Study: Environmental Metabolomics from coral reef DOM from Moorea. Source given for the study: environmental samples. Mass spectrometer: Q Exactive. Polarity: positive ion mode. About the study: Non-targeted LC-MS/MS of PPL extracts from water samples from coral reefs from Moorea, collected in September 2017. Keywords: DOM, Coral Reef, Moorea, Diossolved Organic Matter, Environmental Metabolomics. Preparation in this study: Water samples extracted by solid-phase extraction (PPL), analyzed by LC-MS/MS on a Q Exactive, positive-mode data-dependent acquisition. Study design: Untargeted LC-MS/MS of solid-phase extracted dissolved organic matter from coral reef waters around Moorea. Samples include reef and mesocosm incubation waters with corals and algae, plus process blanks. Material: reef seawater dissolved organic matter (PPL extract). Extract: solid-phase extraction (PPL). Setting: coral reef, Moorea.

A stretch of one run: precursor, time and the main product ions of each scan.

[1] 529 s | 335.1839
ProductMz	Height %
335.1841	100
317.1747	18
257.1537	17
159.1171	15
317.2116	14
303.1548	14
243.1384	14
303.1234	14
95.0856	13
215.1072	13
145.1012	12
119.0858	12
171.1174	12
133.1015	12
285.1487	12
257.1181	12
289.1803	12
187.1116	11
197.0963	11
173.0958	11
157.1016	11
275.1284	11
229.1234	11
261.1474	10
201.1282	10
173.1331	10
215.1429	10
161.0965	9
197.1328	9
243.1013	9
299.2005	9
121.1015	9
189.1276	9
131.0860	9
175.1122	8
93.0699	8

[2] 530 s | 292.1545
ProductMz	Height %
275.1280	100
243.1018	88
105.0336	80
119.0857	50
215.1071	47
121.0650	47
229.1226	40
201.0910	29
123.0443	22
95.0493	14
173.0963	12
197.0962	12
93.0700	11
207.1383	10
155.0859	8
187.1123	7
189.1274	7
225.0913	6
275.1637	6
123.0807	6
95.0857	6
171.1175	6
161.1328	6
91.0542	5
145.1015	5
199.1122	3
146.0604	3
147.1167	3
169.1015	3
257.1539	3
81.0699	3
109.0645	3
175.1119	3
229.1581	2
163.1120	2
101.0598	2

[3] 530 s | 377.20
ProductMz	Height %
377.1953	100
345.1697	38
359.1863	36
299.1644	35
327.1593	33
317.1759	27
183.1173	27
257.1541	24
285.1485	24
271.1328	23
119.0856	22
281.1537	21
157.1016	21
171.1174	21
285.1125	21
239.1437	20
145.1014	20
161.0965	19
313.1795	19
317.1389	19
173.0965	19
159.1174	18
271.1689	18
211.1118	18
159.0810	18
225.1284	18
95.0857	18
143.0863	18
213.1283	18
243.1382	18
149.0960	18
257.1176	18
81.0701	17
93.0700	17
95.0493	17
107.0856	17

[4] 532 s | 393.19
ProductMz	Height %
393.1898	100
255.1382	27
361.1645	24
315.1590	22
375.2978	21
241.1228	18
343.1536	17
135.0804	17
227.1080	15
273.1485	14
269.1541	14
173.0966	14
171.1176	14
95.0857	13
333.2250	13
283.1318	13
159.0804	13
269.1181	13
301.1444	13
93.0699	13
199.1125	12
157.1020	12
195.1170	12
145.1015	12
81.0700	12
229.1225	12
343.1918	12
266.2484	12
259.1326	11
121.1015	11
123.0803	11
161.0961	11
105.0699	11
347.1861	11
297.1492	11
333.1707	11

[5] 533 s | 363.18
ProductMz	Height %
363.1801	100
331.1537	34
331.1904	28
225.1277	28
285.1491	28
271.1333	27
229.1210	27
157.1013	26
303.1591	25
119.0860	24
159.1175	24
345.2070	23
243.1380	23
239.1430	22
271.1690	22
257.1545	21
345.1695	20
299.1639	20
161.0965	20
93.0699	20
173.0962	20
81.0701	20
197.1330	19
211.1122	19
183.1171	19
169.1016	19
95.0856	18
109.0651	18
143.0859	17
267.1375	17
243.1020	17
199.1124	17
313.1429	16
135.0808	16
109.1014	16
123.0807	16

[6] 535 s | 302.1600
ProductMz	Height %
165.0914	100
225.1123	90
285.1332	58
221.1175	33
203.1068	24
235.1336	23
253.1439	22
133.1012	20
175.1125	20
193.1239	18
147.1175	18
119.0858	18
179.1068	10
127.0753	10
95.0854	9
284.2377	8
109.1018	8
225.1488	8
81.0699	7
253.1056	7
99.0809	7
193.0873	7
285.1654	7
171.1163	6
107.0856	6
271.1187	6
125.0964	6
135.0807	6
242.1223	6
111.0807	6
149.0961	6
158.1048	6
175.0159	6
235.1707	6
101.0602	6
161.0960	6

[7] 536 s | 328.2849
ProductMz	Height %
186.1492	100
142.1593	53
154.1229	30
109.1014	8
137.0963	2
119.0860	2

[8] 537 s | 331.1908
ProductMz	Height %
331.1907	100
313.1799	33
109.1015	30
159.0809	29
111.1171	28
271.1690	24
183.1169	22
285.1846	22
299.1637	21
119.0856	20
225.1288	19
185.0961	19
169.1015	19
211.1127	18
271.1339	18
107.0856	18
253.1596	17
269.1901	17
299.1280	16
111.0805	16
197.0964	16
93.0700	16
95.0857	16
133.1016	16
211.1490	15
145.1014	15
199.1123	14
257.1543	14
171.1171	14
203.1067	14
105.0702	14
157.1015	14
131.0858	14
171.0806	13
239.1434	13
239.1068	13

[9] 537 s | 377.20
ProductMz	Height %
377.1963	100
299.1644	59
345.1703	58
327.1598	47
281.1537	44
171.1174	41
359.1856	40
157.1020	38
317.1706	37
187.1122	35
317.1388	35
285.1122	34
119.0858	33
267.1382	33
271.1699	33
211.1128	32
215.1071	31
133.1015	31
243.1385	31
145.1013	29
285.1484	29
107.0856	29
271.1328	28
197.1335	28
211.1486	27
121.1016	27
331.1921	26
257.1546	26
109.0650	25
183.1173	25
173.0966	25
239.1443	25
197.0969	25
105.0702	24
253.1232	24
257.1170	23

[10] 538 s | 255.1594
ProductMz	Height %
199.0968	100
181.0862	85
255.1597	27
125.0235	24
153.0913	15
143.0341	13
237.1486	12
223.1333	9
125.0963	8
107.0856	8
209.1533	7
205.1231	7
163.0756	7
167.1428	7
177.1278	6
195.1385	6
195.1019	6
137.0965	5
159.1174	5
135.0807	5
95.0856	5
135.1168	5
109.1016	4
121.1012	4
93.0700	4
163.1123	4
149.1327	3
81.0700	3
191.0704	3
121.0648	3
113.0598	3
223.0962	3
111.0442	3
119.0857	3
105.0698	3
139.0753	3

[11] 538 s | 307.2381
ProductMz	Height %
289.2277	100
307.2386	63
261.2328	23
205.1709	2

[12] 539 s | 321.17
ProductMz	Height %
321.1687	100
229.1228	46
303.1588	46
289.1430	40
261.1487	37
159.1171	36
243.1380	36
173.0963	35
201.1277	34
183.1172	27
119.0858	27
303.1955	27
187.1119	27
145.1013	26
271.1702	26
201.0909	25
215.1066	25
107.0855	24
197.1332	24
229.0874	23
95.0855	22
275.1644	22
133.1012	22
109.0649	22
261.1130	22
173.1326	21
105.0699	21
131.0859	20
123.0806	20
175.1119	20
171.1171	20
109.1013	20
147.1171	20
185.1328	20
215.1432	19
81.0702	18
